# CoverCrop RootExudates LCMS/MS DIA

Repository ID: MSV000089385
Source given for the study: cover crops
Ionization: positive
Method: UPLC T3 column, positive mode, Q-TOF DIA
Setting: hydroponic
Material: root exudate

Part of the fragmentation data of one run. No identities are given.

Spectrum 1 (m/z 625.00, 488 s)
MZ;norm. int.
411.200;999
412.203;196
84.960;155
409.184;143
279.094;129
201.047;128
415.173;112
291.194;99
236.202;80
152.071;79
242.155;77
134.061;73
335.218;68
500.322;67
222.128;58
248.201;57
267.179;56
357.203;56
255.232;55
333.205;52
91.054;48
100.076;45
495.273;45
191.107;44
301.076;41
105.070;41

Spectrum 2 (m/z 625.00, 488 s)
MZ;norm. int.
411.199;999
412.204;197
279.094;138
84.960;133
409.184;121
201.047;120
152.069;111
415.173;108
134.061;82
242.155;81
236.201;76
335.218;65
222.127;65
291.194;64
248.201;56
500.323;54
265.147;51
361.198;50
357.203;49
255.233;47
267.177;47
91.055;46
585.379;46
205.122;45
301.074;41

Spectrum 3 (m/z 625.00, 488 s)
MZ;norm. int.
411.199;999
412.202;206
152.070;143
279.094;99
84.960;97
134.061;94
201.047;84
415.175;77
409.183;76
242.155;73
222.128;64
205.122;56
585.378;53
236.202;51
335.219;49
248.202;45
177.127;44
265.144;43
357.202;43
361.199;41

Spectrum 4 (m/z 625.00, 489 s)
MZ;norm. int.
411.199;999
412.202;203
152.070;176
134.060;121
279.093;68
84.960;63
201.047;58
205.123;55
222.128;52
409.182;52
415.173;52
265.144;50
177.127;42
585.380;42

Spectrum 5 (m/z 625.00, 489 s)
MZ;norm. int.
411.199;999
152.071;205
412.203;203
134.061;121
205.122;51
84.960;49
265.145;45
201.047;45
409.182;44
279.094;44
222.128;43
177.127;42

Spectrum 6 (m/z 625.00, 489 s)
MZ;norm. int.
411.199;999
152.071;210
412.203;207
134.060;137
205.122;49
84.960;46
279.094;45
371.183;43
201.047;42
265.145;42
177.128;40

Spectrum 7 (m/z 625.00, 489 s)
MZ;norm. int.
411.199;999
152.071;210
412.203;203
134.060;128
371.184;57
279.094;46
201.047;45
205.122;44
84.960;44
265.145;41

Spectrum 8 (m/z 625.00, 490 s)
MZ;norm. int.
411.200;999
412.203;195
152.071;168
134.061;103
371.184;82
84.960;52
201.047;51
279.094;51
495.274;49
415.174;44

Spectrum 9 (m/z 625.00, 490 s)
MZ;norm. int.
411.199;999
412.203;202
152.071;132
371.183;99
495.273;83
134.061;74
84.960;59
415.174;55
201.048;55
279.094;53
335.218;45
191.108;42

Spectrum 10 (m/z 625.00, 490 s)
MZ;norm. int.
411.200;999
412.203;193
371.184;126
495.273;102
152.070;91
84.960;69
279.094;65
134.061;62
415.174;60
201.047;55
335.219;52
191.107;47
301.180;42
236.144;42

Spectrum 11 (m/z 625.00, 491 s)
MZ;norm. int.
411.200;999
412.203;195
371.184;154
495.273;103
279.094;83
84.960;83
201.047;77
310.181;68
335.220;65
152.070;61
415.173;59
301.179;59
123.118;52
423.200;48
191.107;46
236.144;45
248.202;44
289.180;42

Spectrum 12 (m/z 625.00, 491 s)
MZ;norm. int.
411.200;999
371.183;209
412.203;191
310.180;187
279.094;89
495.273;87
84.960;85
201.047;83
335.220;78
301.181;78
289.180;67
123.117;65
331.192;64
415.173;61
423.201;58
191.107;53
236.145;52
236.202;49
311.184;49
333.203;47
262.082;45
163.112;43
152.068;41
372.187;40
248.201;40

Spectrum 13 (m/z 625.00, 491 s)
MZ;norm. int.
411.200;999
310.181;442
371.183;265
412.203;199
279.094;112
201.047;112
84.960;111
289.181;102
311.185;97
301.179;95
331.191;84
335.220;82
123.117;81
423.200;77
495.272;65
333.205;61
262.082;59
191.108;52
248.202;52
372.187;52
236.202;51
415.175;51
163.112;48
91.054;46
409.184;42
236.145;42

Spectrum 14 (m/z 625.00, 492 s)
MZ;norm. int.
411.199;999
310.181;785
371.183;331
412.202;194
311.184;159
84.960;142
279.094;128
289.180;122
201.047;119
331.190;106
423.200;105
335.219;89
123.117;79
301.179;79
262.082;72
333.204;72
236.201;69
372.187;68
248.201;67
91.055;66
409.184;56
415.173;55
163.113;53
495.270;50
242.100;48
301.074;48
361.198;43
259.169;42

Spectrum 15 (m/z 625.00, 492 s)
MZ;norm. int.
310.181;999
411.199;921
371.184;275
311.184;210
412.202;185
84.960;144
279.093;120
201.047;115
423.199;105
289.180;98
91.055;90
479.314;83
304.300;80
331.190;77
335.219;75
415.173;74
333.203;74
248.201;69
236.201;69
123.117;63
262.082;59
372.187;54
409.185;49
163.111;49
401.174;48
242.101;46
301.180;46
259.171;43

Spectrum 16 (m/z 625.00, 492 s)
MZ;norm. int.
310.181;999
411.199;788
311.185;209
371.183;167
412.203;160
479.312;146
304.301;140
84.960;127
91.055;114
279.094;114
201.047;104
423.200;92
333.206;77
415.173;72
289.180;69
236.201;68
335.221;62
248.201;62
212.237;60
262.081;58
331.191;54
301.075;48
337.234;46
163.112;45
401.172;45
123.117;44
409.186;44
242.157;43

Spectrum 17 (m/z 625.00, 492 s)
MZ;norm. int.
310.181;999
411.200;865
479.313;300
304.301;220
311.185;214
412.202;170
91.055;157
84.960;147
279.094;142
201.047;125
371.183;109
212.239;102
333.205;95
423.201;87
480.317;84
236.201;82
415.173;80
248.202;72
335.218;66
337.236;58
262.082;57
163.112;55
401.174;55
242.155;51
409.186;46
305.304;44
301.073;44
251.128;43

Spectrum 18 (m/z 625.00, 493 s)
MZ;norm. int.
411.200;999
310.181;892
479.314;515
304.301;235
412.204;202
311.186;166
91.055;163
84.960;150
201.047;139
480.317;131
279.093;130
333.204;130
212.238;114
337.235;101
415.174;98
236.201;82
248.202;82
335.220;80
262.082;75
423.201;69
401.174;64
371.184;59
242.156;58
163.112;54
305.304;53
301.074;49
251.129;48
191.106;45

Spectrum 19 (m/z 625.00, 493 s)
MZ;norm. int.
411.199;999
310.181;554
479.313;531
412.203;196
304.301;177
84.960;158
91.055;149
480.317;141
279.094;136
201.047;125
333.204;125
311.185;100
212.237;86
236.201;83
337.235;82
415.174;82
335.219;76
262.081;72
248.202;67
163.113;66
251.131;59
242.155;53
301.075;51
357.203;50
401.173;43
107.086;43
341.208;40

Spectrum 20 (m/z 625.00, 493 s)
MZ;norm. int.
411.199;999
479.313;423
310.180;297
412.202;183
333.205;137
84.960;128
480.317;115
279.093;115
304.300;114
201.048;112
91.055;97
236.202;76
337.235;68
262.081;67
248.202;66
335.219;64
163.113;61
339.181;52
415.173;51
212.237;50
311.185;48
251.130;47

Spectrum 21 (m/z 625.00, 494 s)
MZ;norm. int.
411.199;999
479.313;301
412.202;206
310.181;155
201.047;126
279.094;124
84.960;118
333.205;111
339.181;94
480.318;78
91.055;75
236.201;64
304.301;62
335.219;57
262.082;53
337.234;53
248.201;49
163.111;49
301.074;42
359.219;41
191.107;40
251.129;40

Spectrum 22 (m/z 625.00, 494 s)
MZ;norm. int.
411.199;999
479.314;210
412.203;204
339.180;134
84.960;113
201.047;100
333.205;99
279.094;99
236.202;80
310.181;72
163.112;60
480.317;58
262.082;57
335.218;54
248.202;51
91.054;50
191.107;41
251.130;41

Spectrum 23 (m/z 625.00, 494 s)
MZ;norm. int.
411.199;999
339.180;198
412.202;195
479.313;123
279.094;100
333.204;94
84.960;93
201.048;90
236.202;62
163.112;60
359.219;57
262.082;53
335.219;49
191.107;48
248.202;42
310.180;40

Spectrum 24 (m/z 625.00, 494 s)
MZ;norm. int.
411.199;999
339.180;254
412.203;190
84.960;109
279.093;96
201.047;93
479.313;89
333.205;81
359.220;66
371.183;56
191.108;52
236.202;52
291.193;50
337.105;44
248.201;44
163.112;43
335.221;42
262.081;41
91.055;40

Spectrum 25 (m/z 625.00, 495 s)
MZ;norm. int.
411.199;999
339.179;315
412.203;198
371.183;129
84.960;122
201.047;106
279.093;104
333.205;86
337.106;82
479.313;78
291.194;66
359.221;65
236.202;63
335.219;58
248.202;57
340.183;56
191.107;53
163.112;51
262.082;47
91.055;43

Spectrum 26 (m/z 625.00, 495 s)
MZ;norm. int.
411.199;999
339.179;336
371.182;247
412.202;187
337.105;141
84.960;130
279.093;121
201.047;118
333.204;90
291.193;75
236.202;64
359.220;63
340.183;61
335.220;55
248.201;52
372.186;51
105.071;49
191.106;47
163.112;47
262.082;47
91.054;46
423.199;43
479.312;43
95.086;42
301.075;41

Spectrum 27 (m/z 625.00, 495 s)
MZ;norm. int.
411.199;999
371.183;421
339.179;295
337.106;199
412.203;196
84.960;143
201.047;132
279.094;126
333.205;98
372.187;78
291.193;77
236.202;71
91.055;61
248.201;59
343.152;59
359.220;56
191.108;50
262.082;48
335.218;46
163.112;46
340.182;45
301.076;44
95.085;43
100.076;42

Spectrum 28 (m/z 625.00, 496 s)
MZ;norm. int.
411.199;999
371.183;535
339.179;204
337.105;189
412.202;182
84.960;129
201.047;119
279.093;117
372.187;103
333.204;79
343.152;74
236.201;62
291.192;58
163.112;57
91.055;56
335.220;56
262.082;54
248.203;51
105.070;46
191.107;42
107.086;42
95.086;42
301.073;41

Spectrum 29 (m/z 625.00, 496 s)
MZ;norm. int.
411.199;999
371.183;555
412.202;193
337.105;152
339.180;136
279.094;124
84.960;122
201.047;112
372.187;105
343.152;79
333.204;65
208.170;62
236.201;56
163.112;56
262.081;55
291.193;54
248.204;51
251.130;51
335.220;50
95.086;46
191.107;44
91.055;42

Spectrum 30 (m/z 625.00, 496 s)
MZ;norm. int.
411.199;999
371.183;529
412.202;192
84.960;137
201.047;123
339.180;122
279.093;117
337.105;115
372.187;98
208.170;93
343.152;76
333.206;70
337.237;63
262.081;63
163.111;60
236.201;59
248.201;56
335.219;52
180.175;51
100.077;46
318.242;46
251.130;45
91.055;45
348.252;43
301.076;42
95.086;42
191.107;41
291.192;40

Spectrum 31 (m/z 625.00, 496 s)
MZ;norm. int.
411.199;999
371.183;458
412.203;199
339.180;150
279.094;147
84.960;143
201.047;133
208.169;130
372.187;95
337.106;89
337.235;87
163.113;76
262.082;75
343.151;71
236.201;65
333.205;65
180.175;65
348.251;62
248.202;61
335.218;54
91.055;51
301.074;51
100.077;50
291.193;48
318.240;45
191.108;45
251.129;43
107.086;42

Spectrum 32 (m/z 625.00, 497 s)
MZ;norm. int.
411.201;999
84.960;471
371.185;371
339.180;259
412.205;198
208.171;197
279.095;190
201.048;159
337.235;129
81.070;109
91.055;106
95.086;106
100.077;98
262.082;93
180.175;89
348.253;89
236.202;87
335.219;87
343.151;82
98.962;78
77.039;76
333.207;74
248.202;72
401.174;69
79.055;68
372.189;67
291.195;67
93.070;67

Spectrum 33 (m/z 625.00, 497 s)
MZ;norm. int.
411.199;999
339.179;459
371.184;373
84.960;274
279.093;251
201.047;226
208.170;210
337.236;206
412.203;200
341.209;192
262.082;152
248.202;131
291.193;125
236.202;122
335.220;109
343.151;109
469.232;107
91.055;100
333.205;95
348.254;95
180.176;94
497.235;92
301.076;90
401.172;85
107.086;85
95.086;76
100.076;75
340.182;71

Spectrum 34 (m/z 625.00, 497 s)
MZ;norm. int.
411.200;999
339.179;739
341.209;419
279.094;382
201.047;350
84.960;341
371.183;260
337.236;255
497.236;233
208.170;201
291.194;199
412.203;173
479.313;168
236.200;165
248.202;162
262.081;161
335.220;148
469.231;148
333.205;139
301.074;137
238.159;135
91.054;132
331.190;116
210.088;114
107.086;107
119.086;104
100.076;104
95.086;103

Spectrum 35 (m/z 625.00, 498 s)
MZ;norm. int.
411.200;999
339.178;811
341.209;680
84.960;416
497.237;404
279.094;383
201.047;374
479.313;275
291.194;264
331.191;244
236.202;224
248.202;211
210.087;205
238.160;205
337.236;202
412.204;193
335.220;185
262.082;173
91.055;164
469.233;160
333.204;152
340.182;149
342.212;137
371.184;131
301.075;123
208.170;120
95.086;120
100.076;116

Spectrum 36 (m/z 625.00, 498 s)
MZ;norm. int.
411.201;999
341.209;714
339.179;675
497.237;532
84.960;403
331.191;394
201.048;348
279.094;337
479.314;330
210.087;251
291.193;225
412.205;196
238.160;190
248.201;178
236.201;177
335.220;172
333.205;158
467.312;150
315.157;143
342.211;139
337.234;135
91.054;127
266.192;121
100.076;121
262.081;121
162.092;120
340.183;116
469.233;115

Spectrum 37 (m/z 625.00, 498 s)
MZ;norm. int.
411.199;999
341.209;669
497.237;496
339.179;451
331.191;413
279.094;304
84.960;301
479.312;272
201.047;266
210.086;221
315.157;220
412.203;176
238.160;162
291.193;158
236.201;152
248.202;152
335.220;144
467.314;138
91.054;130
342.213;120
333.203;119
498.240;116
152.070;106
162.092;100
131.085;100
301.076;100
119.087;97
95.086;97

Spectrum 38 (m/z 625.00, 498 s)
MZ;norm. int.
411.199;999
497.237;481
341.209;471
331.191;393
339.179;286
84.960;278
279.094;258
201.047;251
315.156;250
479.314;237
210.086;234
412.202;184
238.159;139
236.201;136
467.312;131
335.219;130
248.201;124
233.118;119
131.085;117
91.055;116
291.194;112
152.068;110
498.239;105
333.203;104
236.145;101
266.192;94
95.086;92
134.061;89

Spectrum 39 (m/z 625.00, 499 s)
MZ;norm. int.
411.200;999
497.237;469
341.209;357
331.191;343
315.156;314
84.960;272
279.095;259
210.087;252
201.047;232
339.180;221
233.118;203
412.203;200
479.313;136
131.086;132
236.202;131
467.312;131
335.219;128
248.202;116
91.054;116
238.160;112
498.240;110
423.198;94
236.146;93
134.062;91
320.232;91
333.204;90
301.076;87
152.069;86

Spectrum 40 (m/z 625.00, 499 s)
MZ;norm. int.
411.200;999
497.237;452
315.156;306
233.118;292
84.960;272
279.095;263
331.191;255
210.087;252
341.209;248
201.047;244
412.203;178
236.203;156
339.179;154
131.086;145
335.220;142
91.055;135
248.202;132
320.230;126
423.199;115
467.314;115
498.241;104
333.205;99
236.143;96
479.313;92
321.240;87
221.119;85
301.075;84
105.069;83

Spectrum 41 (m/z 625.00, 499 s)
MZ;norm. int.
411.200;999
497.238;638
233.118;547
84.960;363
315.157;349
279.094;315
210.087;302
201.047;279
341.209;243
412.204;218
331.192;212
91.055;185
248.201;173
131.085;164
335.219;161
339.182;151
236.200;150
320.230;148
423.200;138
333.205;134
291.195;133
467.314;133
498.239;132
173.097;117
236.144;116
159.082;115
134.061;106
115.055;105

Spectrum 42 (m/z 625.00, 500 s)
MZ;norm. int.
411.199;999
497.236;820
233.118;766
279.094;469
201.047;422
84.960;418
210.087;387
341.210;346
315.157;336
91.055;216
236.201;214
291.193;208
412.202;194
498.239;187
335.219;181
248.200;177
173.096;173
320.232;167
131.085;158
105.070;155
321.241;152
467.313;150
333.204;148
162.067;144
423.199;144
262.081;143
331.190;143
152.069;140

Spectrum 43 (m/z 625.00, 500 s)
MZ;norm. int.
497.237;999
411.200;991
233.118;919
279.094;617
84.960;605
201.047;591
341.209;487
210.086;433
291.194;382
236.201;294
315.155;288
335.219;237
91.054;233
467.314;221
384.274;215
248.201;215
498.240;208
301.076;192
423.201;186
105.070;185
159.081;178
262.082;174
320.230;172
100.076;171
412.204;169
173.097;168
333.204;164
133.101;161

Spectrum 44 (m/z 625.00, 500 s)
MZ;norm. int.
497.237;999
411.200;817
233.118;800
341.208;661
279.095;604
84.960;588
201.047;539
210.087;504
291.193;347
236.202;289
335.221;254
91.055;249
384.273;235
248.201;211
498.240;202
301.076;201
173.096;189
100.076;188
333.206;188
105.072;183
467.313;180
159.080;170
162.068;170
115.054;169
98.962;168
321.240;166
152.068;165
131.086;162

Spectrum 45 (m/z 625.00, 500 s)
MZ;norm. int.
497.236;999
341.209;631
233.118;550
279.094;528
411.199;521
84.960;508
201.047;498
210.087;486
236.201;297
291.193;281
248.202;235
498.240;209
335.220;199
91.055;186
384.274;180
100.076;175
301.076;158
321.240;151
360.248;147
119.086;147
105.070;145
351.181;138
115.054;132
95.086;129
311.148;128
319.223;127
342.214;123
262.082;123

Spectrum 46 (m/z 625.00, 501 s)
MZ;norm. int.
497.236;999
341.208;540
210.087;482
84.960;446
201.047;410
279.094;408
411.200;378
233.118;255
498.237;233
291.193;204
236.201;202
248.202;197
351.160;195
335.219;159
91.055;158
100.076;134
301.075;134
360.250;120
105.070;118
333.203;113
384.272;109
495.310;107
128.064;106
152.066;105
351.184;102
98.962;100
131.087;100
95.086;97

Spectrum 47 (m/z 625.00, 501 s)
MZ;norm. int.
497.237;999
210.087;480
351.158;375
341.209;375
279.095;363
84.960;352
201.047;317
411.200;261
498.241;241
236.201;179
248.202;159
335.220;147
233.119;125
525.234;118
100.076;116
291.194;114
91.055;113
110.034;113
311.147;106
301.074;105
355.189;104
95.086;98
339.181;97
329.175;97
333.205;96
352.162;93
360.252;91
98.962;90

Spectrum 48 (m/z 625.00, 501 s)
MZ;norm. int.
497.237;999
351.159;856
210.087;467
279.094;286
84.960;267
201.047;232
498.240;204
341.210;203
329.176;191
411.200;190
352.161;156
236.201;124
335.219;120
110.034;116
339.179;113
248.201;110
343.224;107
311.148;102
91.055;99
525.232;96
301.074;94
123.042;87
211.092;86
333.205;81
100.076;80
309.132;79
439.038;76
355.188;76

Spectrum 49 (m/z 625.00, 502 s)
MZ;norm. int.
351.158;999
497.237;645
210.087;284
329.175;242
352.161;197
279.094;158
84.960;157
498.240;140
201.047;140
411.200;105
339.180;101
343.225;87
341.208;82
335.220;81
110.034;72
311.148;70
236.202;68
248.202;64
525.233;59
355.191;55
309.133;52
301.077;51
91.054;49
267.179;48
95.086;43
100.076;43
333.204;42
266.191;42

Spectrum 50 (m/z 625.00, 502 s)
MZ;norm. int.
351.158;999
497.236;370
329.175;241
352.161;210
210.086;167
279.093;94
201.047;90
84.960;85
339.180;84
498.239;79
411.200;67
343.225;51
335.219;50
330.179;47
327.167;41
311.149;41
236.203;41

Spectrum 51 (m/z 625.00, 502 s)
MZ;norm. int.
351.158;999
329.175;250
497.237;230
352.161;205
210.087;98
279.094;62
84.960;59
339.179;56
201.047;55
498.239;54
327.169;47
330.179;46
411.200;40
